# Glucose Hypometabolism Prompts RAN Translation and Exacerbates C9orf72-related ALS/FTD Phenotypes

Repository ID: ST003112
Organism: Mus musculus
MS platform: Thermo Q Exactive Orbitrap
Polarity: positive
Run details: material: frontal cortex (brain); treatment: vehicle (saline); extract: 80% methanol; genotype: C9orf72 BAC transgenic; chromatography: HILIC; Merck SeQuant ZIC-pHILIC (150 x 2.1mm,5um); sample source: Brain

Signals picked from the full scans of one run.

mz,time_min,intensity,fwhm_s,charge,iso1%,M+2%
234.076,11.66,1.1e6,26,1,8,5
83.060,11.68,3.0e6,17,-,-,-
219.133,11.68,3.4e5,11,1,11,-
205.081,11.70,1.1e6,10,1,9,-
81.045,11.70,8.0e5,273,-,-,-
275.051,11.70,4.0e5,10,-,-,-
74.096,11.70,3.9e5,365,-,-,-
260.196,11.72,2.5e6,15,1,12,1
212.052,11.75,1.4e6,10,1,9,-
295.149,11.75,1.1e6,16,1,12,-
310.112,11.75,1.1e6,21,1,13,-
256.092,11.77,8.2e5,10,1,10,-
142.026,11.81,2.0e7,14,1,0,1
283.044,11.81,1.6e6,11,1,3,1
190.070,11.81,1.3e6,10,1,7,-
164.008,11.81,5.4e5,27,-,-,-
424.063,11.81,3.6e5,11,1,9,-
220.003,11.81,3.1e5,27,-,-,-
205.034,11.81,3.1e5,26,-,-,-
220.081,11.83,4.9e5,22,1,11,-
143.029,11.83,4.5e5,14,-,-,-
277.138,11.85,5.2e5,13,1,12,-
271.103,11.87,5.3e5,11,1,10,-
384.113,11.91,1.8e6,11,1,15,2
176.066,11.91,3.0e5,10,-,-,-
118.086,11.93,1.5e6,394,-,-,-
247.128,11.95,4.3e5,10,1,12,-
173.020,11.95,3.7e5,10,-,-,-
235.092,12.00,3.2e5,16,1,9,-
83.060,12.04,2.6e6,27,-,-,-
223.074,12.04,6.1e5,13,1,8,7
560.077,12.04,5.6e5,12,1,19,4
330.072,12.06,4.4e5,17,-,-,-
171.112,12.08,2.4e6,23,1,8,-
104.070,12.08,2.3e6,67,-,-,-
198.037,12.10,3.2e7,10,1,7,1
176.055,12.10,1.4e7,13,1,7,1
134.044,12.10,4.0e6,15,1,5,1
158.044,12.10,2.6e6,12,1,6,-
373.084,12.10,2.2e6,11,1,14,2
105.042,12.10,1.6e6,13,1,4,-
239.063,12.10,1.5e6,10,1,9,-
214.010,12.10,1.3e6,11,1,7,8
242.641,12.10,4.1e5,17,2,22,-
325.042,12.14,4.7e5,12,1,9,-
132.101,12.18,8.6e5,358,-,-,-
220.018,12.18,3.4e5,21,1,9,-
233.112,12.20,2.3e6,11,1,10,2
428.035,12.22,1.4e6,14,1,11,3
447.066,12.24,9.7e5,13,1,13,3
608.087,12.30,5.1e5,11,1,20,6
175.144,12.32,7.4e5,9,1,9,-
136.061,12.35,6.8e5,147,-,-,-
349.053,12.37,2.0e6,12,1,10,2
203.150,12.37,5.4e5,12,1,9,-
137.045,12.37,5.3e5,14,1,5,-
83.060,12.41,1.9e6,6,-,-,-
204.086,12.43,1.8e6,9,1,8,-
186.075,12.43,4.8e5,8,1,8,-
248.052,12.47,3.0e5,12,-,-,-
324.058,12.49,4.9e5,12,1,10,-
144.982,12.52,1.1e6,241,1,5,46
83.060,12.56,1.7e6,5,-,-,-
103.086,12.69,5.9e5,26,1,4,-
437.132,12.84,3.2e5,14,1,16,-
427.094,12.93,3.2e5,14,1,16,8
123.055,12.97,1.4e6,369,-,-,-
189.159,13.17,9.3e6,18,1,10,1
364.064,13.17,4.0e6,13,1,10,2
386.046,13.19,3.9e5,14,1,12,-
584.087,13.30,4.4e5,14,1,19,5
114.066,13.42,1.5e6,274,-,-,-
277.102,13.47,1.1e7,13,1,11,1
83.060,13.49,2.0e6,24,-,-,-
191.138,13.69,5.3e5,16,1,9,-
613.157,13.73,9.9e5,12,1,24,9
83.060,13.98,1.7e6,7,-,-,-
156.076,13.98,5.0e5,81,-,-,-
133.097,14.04,2.8e6,18,1,5,1
116.070,14.04,1.1e6,21,1,7,-
136.061,14.04,5.2e5,47,-,-,-
115.086,14.06,4.2e5,21,1,6,-
246.180,14.13,2.2e6,13,1,12,1
538.166,14.15,3.4e5,10,1,21,5
305.097,14.17,8.5e6,11,1,12,2
327.078,14.17,4.6e6,11,1,12,2
631.168,14.17,1.6e6,9,1,25,7
148.060,14.17,1.5e6,13,1,6,-
343.052,14.17,5.7e5,11,1,13,6
83.060,14.19,2.0e6,31,-,-,-
355.018,14.25,3.3e5,12,1,9,-
161.128,14.32,9.4e6,17,1,8,-
144.101,14.32,1.2e6,17,1,7,-
83.060,14.50,1.3e6,7,-,-,-
444.030,14.52,3.3e5,17,1,13,-
136.061,14.92,5.3e5,29,-,-,-
147.112,15.05,1.1e7,21,1,0,-
130.086,15.05,2.1e6,21,1,6,-
148.116,15.05,7.7e5,18,1,2,-
147.076,15.21,6.9e5,21,-,-,-
151.096,15.21,3.5e5,329,-,-,-
130.159,15.40,1.7e6,330,-,-,-
464.080,15.53,4.3e5,13,1,17,4
175.118,15.60,3.5e7,26,1,6,-
176.116,15.60,5.1e5,25,-,-,-
158.153,15.66,9.1e5,358,-,-,-
136.061,15.70,5.0e5,116,-,-,-
112.087,15.79,6.6e5,283,-,-,-
175.118,16.76,7.6e5,37,-,-,-
105.042,16.92,7.0e5,157,-,-,-
171.149,17.17,7.3e5,16,-,-,-
114.066,17.21,1.1e6,25,-,-,-
136.061,17.24,4.3e5,25,-,-,-
130.159,17.33,1.5e6,25,-,-,-
180.159,17.35,1.6e6,535,-,-,-
104.070,17.35,7.8e5,25,-,-,-
128.953,17.37,4.6e5,99,-,-,-
234.076,17.46,4.1e5,96,1,8,-
126.055,17.49,3.1e5,427,-,-,-
